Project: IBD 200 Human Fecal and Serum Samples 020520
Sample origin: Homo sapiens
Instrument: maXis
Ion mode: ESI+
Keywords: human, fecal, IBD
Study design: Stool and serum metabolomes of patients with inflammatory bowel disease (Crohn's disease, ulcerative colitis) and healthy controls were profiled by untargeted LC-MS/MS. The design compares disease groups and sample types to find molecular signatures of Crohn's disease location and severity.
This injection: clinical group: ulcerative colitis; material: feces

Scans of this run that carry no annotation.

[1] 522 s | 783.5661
123.0466 (10), 123.0803 (7), 158.9648 (9), 238.1106 (5), 337.1638 (7), 374.2755 (7), 392.2388 (14), 392.2780 (100), 393.2854 (41), 394.2875 (5), 409.2222 (6), 437.2721 (7)

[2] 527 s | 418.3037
69.0696 (10), 83.0880 (9), 90.9782 (9), 95.0865 (9), 97.1043 (14), 108.0399 (11), 110.0629 (9), 111.1160 (10), 121.1045 (9), 123.0428 (10), 125.0977 (7), 134.0255 (10), 135.1127 (9), 136.0405 (100), 138.0522 (7), 152.0343 (22), 154.0517 (13), 164.0349 (8), 184.8900 (8), 232.0974 (7), 400.2840 (10), 418.2997 (14)

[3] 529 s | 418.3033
69.0704 (7), 81.0705 (9), 83.0873 (8), 93.0703 (5), 95.0863 (7), 108.0454 (24), 109.1030 (5), 110.0610 (6), 121.1010 (4), 134.0253 (18), 135.1182 (5), 136.0406 (100), 137.0441 (7), 152.0351 (24), 154.0500 (18), 180.0297 (9), 204.0668 (10), 218.0840 (10), 222.0778 (4), 232.0977 (11), 400.2837 (12), 418.2988 (9)

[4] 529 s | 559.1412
123.0416 (55), 193.0836 (35), 197.0797 (38), 216.9233 (100), 223.0930 (39), 225.0714 (48), 255.1213 (37), 307.1538 (39), 545.4899 (38)

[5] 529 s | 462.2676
121.0629 (4), 123.0458 (4), 153.0179 (5), 165.0917 (6), 273.1508 (4), 311.1536 (5), 351.1928 (4), 418.2704 (100), 419.2745 (29), 462.2612 (20)

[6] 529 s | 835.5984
154.0504 (7), 216.9182 (6), 265.2545 (8), 418.2972 (100), 419.3002 (30), 420.3059 (12), 440.2690 (5), 462.2599 (13)

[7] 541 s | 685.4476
123.0418 (100), 132.9874 (18), 137.0580 (46), 138.0627 (21), 163.0743 (17), 179.1099 (17), 181.0848 (36), 184.8896 (27), 195.1018 (35), 197.0783 (33), 209.0810 (40), 211.0972 (22), 216.9239 (45), 223.0935 (17), 226.9546 (30), 235.1305 (22), 237.1113 (34), 242.8497 (21), 263.1256 (17), 267.1214 (19), 295.1537 (22), 323.1498 (19)

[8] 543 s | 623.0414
269.9378 (4), 331.9518 (8), 351.9630 (7), 393.9708 (21), 413.9774 (9), 415.9753 (17), 455.9889 (11), 457.9834 (6), 475.9966 (17), 477.9919 (39), 540.0062 (93), 541.0095 (9), 558.0158 (26), 623.0341 (100)

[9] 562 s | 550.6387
80.9461 (70), 123.0426 (87), 124.0520 (58), 137.0979 (64), 139.0785 (66), 158.9637 (59), 175.0725 (71), 177.0893 (67), 179.0723 (65), 181.0830 (61), 184.8900 (100), 195.1071 (57), 216.9223 (77), 218.9191 (74), 237.1205 (62), 247.0994 (58), 254.1056 (56), 281.1686 (83), 321.1336 (100), 325.1635 (71), 405.1990 (66), 473.3928 (57)

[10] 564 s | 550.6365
82.9442 (7), 123.0426 (8), 137.0565 (6), 151.0685 (8), 179.0698 (6), 184.8862 (5), 209.0760 (6), 261.1466 (5), 271.1168 (9), 298.3527 (14), 311.1483 (9), 323.1440 (9), 547.3955 (6), 547.4352 (6), 550.6320 (100)

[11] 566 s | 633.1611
94.0450 (56), 113.0587 (56), 123.0439 (58), 123.0806 (56), 137.0581 (90), 153.0534 (54), 155.0554 (56), 158.9633 (53), 181.0843 (79), 193.0940 (57), 195.0995 (47), 197.0800 (61), 226.9529 (60), 237.1136 (100), 293.1389 (60), 293.1740 (53), 310.8420 (60), 423.0004 (45), 631.4783 (72)

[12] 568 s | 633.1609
99.0442 (62), 104.9916 (51), 123.0402 (45), 158.9669 (45), 179.0675 (48), 184.8884 (99), 195.0983 (45), 209.0815 (52), 216.9257 (58), 224.0639 (48), 226.9515 (100), 239.0882 (63), 239.1161 (51), 253.1418 (49), 299.0552 (45), 300.0655 (46), 346.7899 (65), 372.1147 (49), 401.2032 (48), 453.2013 (49), 630.2939 (55), 631.4547 (81)

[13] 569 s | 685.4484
90.9758 (24), 110.0306 (25), 123.0421 (100), 137.0604 (42), 158.9624 (29), 181.0866 (34), 195.1017 (30), 216.9239 (86), 218.9206 (40), 237.1159 (50), 251.1277 (56), 253.1067 (63), 271.1187 (33), 295.1547 (39), 325.1654 (27), 342.7716 (39), 351.1752 (34), 353.8109 (25), 427.1575 (45), 683.3932 (24)

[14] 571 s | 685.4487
123.0431 (35), 179.0713 (55), 193.0835 (32), 237.1096 (100), 239.0896 (46), 242.8385 (34), 251.1217 (47), 252.1279 (36), 267.1257 (62), 297.1411 (29), 299.1456 (29), 323.1489 (50), 349.1366 (30), 425.2151 (32), 553.3053 (31)

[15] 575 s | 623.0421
123.0420 (7), 226.9531 (8), 331.9526 (9), 351.9622 (6), 353.9629 (5), 393.9766 (16), 413.9774 (16), 415.9737 (12), 416.9498 (6), 455.9895 (19), 457.9774 (5), 475.9963 (22), 477.9879 (49), 478.9940 (7), 540.0081 (100), 541.0152 (14), 558.0114 (25), 621.4353 (7)

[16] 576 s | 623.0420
123.0416 (5), 125.9925 (5), 137.0589 (8), 237.1149 (8), 295.1472 (5), 331.9541 (8), 353.9618 (7), 393.9678 (8), 395.9689 (7), 413.9740 (6), 415.9752 (14), 455.9854 (16), 457.9795 (8), 475.9940 (13), 477.9933 (29), 540.0063 (100), 541.0123 (11), 542.0063 (5), 558.0123 (22), 621.3448 (6)

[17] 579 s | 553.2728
80.9496 (8), 123.0427 (19), 137.0577 (4), 158.9629 (5), 181.0838 (7), 195.0666 (4), 205.0925 (5), 211.0948 (5), 216.9226 (7), 221.1162 (7), 225.0775 (6), 238.1139 (5), 242.8468 (7), 251.0886 (5), 251.1279 (4), 311.1508 (5), 323.1482 (5), 367.1771 (5), 550.6340 (100), 551.2822 (13), 551.6349 (38), 553.2744 (10)

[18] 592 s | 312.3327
69.0703 (35), 80.9482 (47), 102.0913 (44), 111.0814 (45), 121.1018 (65), 130.1216 (100), 184.8910 (85)

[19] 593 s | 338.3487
67.0547 (23), 69.0703 (74), 71.0865 (18), 79.0550 (20), 81.0706 (51), 83.0863 (100), 86.0610 (20), 93.0705 (52), 95.0865 (59), 97.0656 (44), 97.1019 (63), 100.0766 (35), 107.0869 (56), 109.1024 (43), 111.0809 (43), 111.1171 (20), 114.0918 (39), 121.1015 (38), 125.0971 (25), 135.1175 (52), 139.1121 (15), 149.1334 (27)

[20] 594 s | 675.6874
83.0868 (5), 95.0852 (5), 97.0647 (3), 97.1024 (7), 109.1017 (6), 111.1176 (4), 114.0926 (4), 121.1033 (5), 123.0433 (5), 135.1180 (5), 142.1247 (5), 149.1345 (4), 153.1277 (3), 198.1875 (3), 209.0775 (3), 282.2763 (4), 303.3063 (16), 321.3173 (22), 322.3185 (10), 338.3434 (100), 339.3459 (29), 340.3537 (6)

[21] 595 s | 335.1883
67.0539 (18), 69.0704 (57), 71.0869 (27), 79.0553 (22), 81.0703 (34), 83.0859 (100), 86.0604 (30), 93.0706 (43), 95.0864 (39), 97.0662 (28), 97.1018 (55), 100.0771 (46), 107.0863 (49), 109.1014 (37), 111.0810 (44), 114.0932 (30), 121.1024 (52), 125.0975 (27), 135.1174 (33), 139.1138 (22), 149.1339 (21), 163.1483 (19)

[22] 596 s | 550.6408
80.9481 (65), 82.9447 (29), 90.9756 (47), 123.0427 (100), 123.0813 (29), 137.0569 (40), 158.9687 (30), 184.8934 (28), 197.0748 (27), 216.9243 (52), 218.9237 (28), 223.1005 (29), 235.1311 (30), 249.1097 (45), 251.0940 (32), 251.1230 (50), 253.1057 (54), 281.1402 (44), 317.1704 (34), 347.1854 (31), 349.1655 (31), 365.1944 (33)

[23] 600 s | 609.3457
80.9487 (9), 90.9760 (14), 123.0430 (28), 137.0561 (16), 158.9636 (8), 163.0760 (8), 165.0905 (8), 175.0424 (11), 179.0689 (21), 191.0298 (7), 195.1014 (10), 200.9561 (14), 237.1117 (9), 251.1305 (9), 293.1352 (6), 295.1548 (11), 309.1718 (7), 322.1353 (6), 335.1826 (9), 352.8015 (6), 607.3224 (8), 609.3370 (100)

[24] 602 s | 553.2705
123.0425 (19), 137.0549 (6), 164.0811 (7), 189.0485 (4), 193.0832 (7), 197.0788 (10), 209.0795 (9), 216.9245 (6), 218.9204 (5), 226.9545 (8), 237.1090 (15), 242.8441 (5), 249.1148 (5), 251.0948 (6), 251.1271 (7), 279.1166 (6), 298.3611 (5), 311.1483 (5), 337.1643 (5), 550.6292 (100), 551.3132 (5), 551.6319 (57)

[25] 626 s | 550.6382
80.9490 (38), 83.0638 (26), 121.0631 (27), 123.0427 (100), 137.0579 (54), 169.0471 (31), 181.0849 (49), 184.8898 (91), 193.0844 (25), 195.1011 (23), 197.0808 (25), 226.9583 (28), 255.1303 (23), 261.1072 (27), 265.1360 (25), 285.1354 (26), 309.1308 (39), 321.1334 (33), 323.1535 (31), 327.1428 (28), 334.1796 (24), 481.2481 (42)

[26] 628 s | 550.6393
80.9498 (26), 90.9768 (85), 123.0432 (100), 124.0475 (20), 137.0610 (27), 138.0629 (21), 158.9649 (39), 179.0658 (18), 197.0809 (20), 203.1033 (30), 216.9237 (37), 218.9169 (39), 226.9550 (43), 237.1115 (28), 237.1432 (20), 247.1287 (27), 251.1269 (25), 265.1044 (30), 291.1573 (33), 293.1700 (19), 298.3494 (36), 309.1311 (27)

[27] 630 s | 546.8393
123.0431 (46), 137.0583 (25), 138.0652 (13), 163.0748 (14), 179.0696 (11), 197.0803 (14), 206.8904 (24), 211.0942 (12), 216.9240 (100), 226.9541 (47), 271.1171 (26), 279.1163 (15), 293.1332 (17), 341.1590 (12), 351.1826 (13), 354.8932 (14), 394.2005 (11), 413.2625 (15), 543.4020 (11), 543.4451 (15), 544.4464 (17), 545.2712 (22)

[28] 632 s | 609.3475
123.0428 (13), 179.0720 (7), 181.0831 (6), 191.0713 (5), 197.0784 (10), 200.9557 (29), 205.0419 (7), 205.0836 (5), 209.0802 (8), 209.1130 (5), 216.9240 (5), 218.9187 (9), 226.9553 (9), 235.1304 (8), 237.1128 (12), 245.0760 (5), 263.2001 (5), 293.1387 (6), 325.1621 (6), 367.1706 (5), 606.5147 (9), 609.3403 (100)

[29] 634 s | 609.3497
80.9479 (12), 121.0606 (6), 123.0426 (12), 167.0680 (6), 179.0700 (15), 197.0810 (21), 200.9528 (31), 211.0976 (6), 219.1321 (7), 221.1106 (6), 226.9525 (16), 249.1079 (6), 251.0981 (6), 265.1055 (7), 271.1169 (7), 307.1550 (7), 311.1433 (6), 333.1620 (8), 365.1998 (6), 393.2041 (5), 607.3260 (10), 609.3408 (100)

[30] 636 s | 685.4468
80.9485 (19), 90.9778 (18), 123.0429 (44), 137.0580 (28), 158.9657 (32), 181.0836 (15), 193.0858 (15), 195.0998 (20), 209.0794 (20), 211.0964 (14), 216.9239 (100), 218.9209 (28), 226.9527 (79), 237.1108 (23), 253.1038 (17), 323.1472 (15), 352.8999 (25), 354.8957 (14), 410.8548 (13), 683.3381 (20), 683.5670 (17), 683.6274 (19)
